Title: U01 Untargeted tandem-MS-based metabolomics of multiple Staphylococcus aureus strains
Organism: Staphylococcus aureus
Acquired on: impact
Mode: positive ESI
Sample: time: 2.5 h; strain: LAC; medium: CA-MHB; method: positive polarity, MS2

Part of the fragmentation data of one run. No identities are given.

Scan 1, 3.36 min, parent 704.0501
strong (>30%): 644.0103
medium (5-30%): 134.9991 230.0926 354.9804 374.8740 514.0117 566.9424 585.0993 602.0190 645.0103 648.3367

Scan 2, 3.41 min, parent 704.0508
strong (>30%): 644.0153
medium (5-30%): 424.9046 438.8980 441.7822 542.1190 602.0225 645.0222
weak (<5%): 362.9566 462.9639 598.2750

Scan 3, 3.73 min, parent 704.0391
strong (>30%): 644.0069
medium (5-30%): 195.0964 212.0341 313.0178 334.0820 342.0176 365.8478 602.0371 622.0244 645.0144 646.0068
weak (<5%): 384.8319 444.0942 448.0827

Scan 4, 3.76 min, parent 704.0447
strong (>30%): 644.0068
medium (5-30%): 84.0811 140.0644 175.0337 219.0811 244.1628 382.9531 463.2545 645.0331
weak (<5%): 169.1284 432.7822 453.7753 557.2050 617.9670

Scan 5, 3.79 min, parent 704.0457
strong (>30%): 644.0089
medium (5-30%): 143.0504 176.0600 394.7396 406.8217 454.8972 478.0743 512.8754 561.8139 601.9934 602.0343 622.0269 645.0119 690.8568
weak (<5%): 370.9145 380.6544 403.9015 552.0916 597.7220 643.9210

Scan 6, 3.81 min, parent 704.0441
strong (>30%): 644.0093
medium (5-30%): 253.9250 255.9886 294.9540 338.9850 346.0162 351.1216 390.1405 479.8436 594.5866 602.0195 602.7521 626.9723 645.0248 646.0193
weak (<5%): 410.8883 563.8257

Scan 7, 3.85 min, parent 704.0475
strong (>30%): 644.0082
medium (5-30%): 130.0817 403.8570 602.0342 643.9319 645.0104
weak (<5%): 266.1216 269.0514 448.8849 458.9972 490.0931 496.9718 611.8552 659.2360 698.2394

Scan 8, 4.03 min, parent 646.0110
strong (>30%): 644.0065
medium (5-30%): 83.0600 219.1176 227.0957 296.9772 308.8374 347.9718 364.8118 398.6821 418.9036 466.1886 507.9860 528.1503 603.1106 616.7997

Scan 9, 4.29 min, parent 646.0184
strong (>30%): 644.0101
medium (5-30%): 120.0773 129.1049 183.1313 192.0854 210.1087 212.1299 217.0939 363.1707 384.1815 384.9730 388.9059 394.0655 445.8965 470.7837 488.9123 498.6678 576.1949 601.0547 602.0426 646.0156

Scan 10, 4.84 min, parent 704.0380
strong (>30%): 644.0165
medium (5-30%): 110.0699 120.0818 176.0665 207.0662 297.1646 305.1235 353.8635 412.0340 500.7471 521.9596 528.8246 602.0215 622.0322 645.0157
weak (<5%): 423.9156 429.9705 593.3292 641.1978

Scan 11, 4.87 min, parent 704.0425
strong (>30%): 644.0096
medium (5-30%): 82.9440 197.0568 282.8741 310.0403 357.2104 457.9796 491.2423 602.0287 619.9589 645.0098
weak (<5%): 143.0795 146.9397 302.8686 422.2028 451.2061

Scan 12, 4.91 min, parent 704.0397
strong (>30%): 644.0153
medium (5-30%): 186.0230 208.8895 212.1538 264.0151 369.1966 551.9561 598.9448 602.0370 645.0055 671.2950
weak (<5%): 140.0375 261.0391 274.0523 285.9770 294.8467 429.0562 432.9294 475.1589
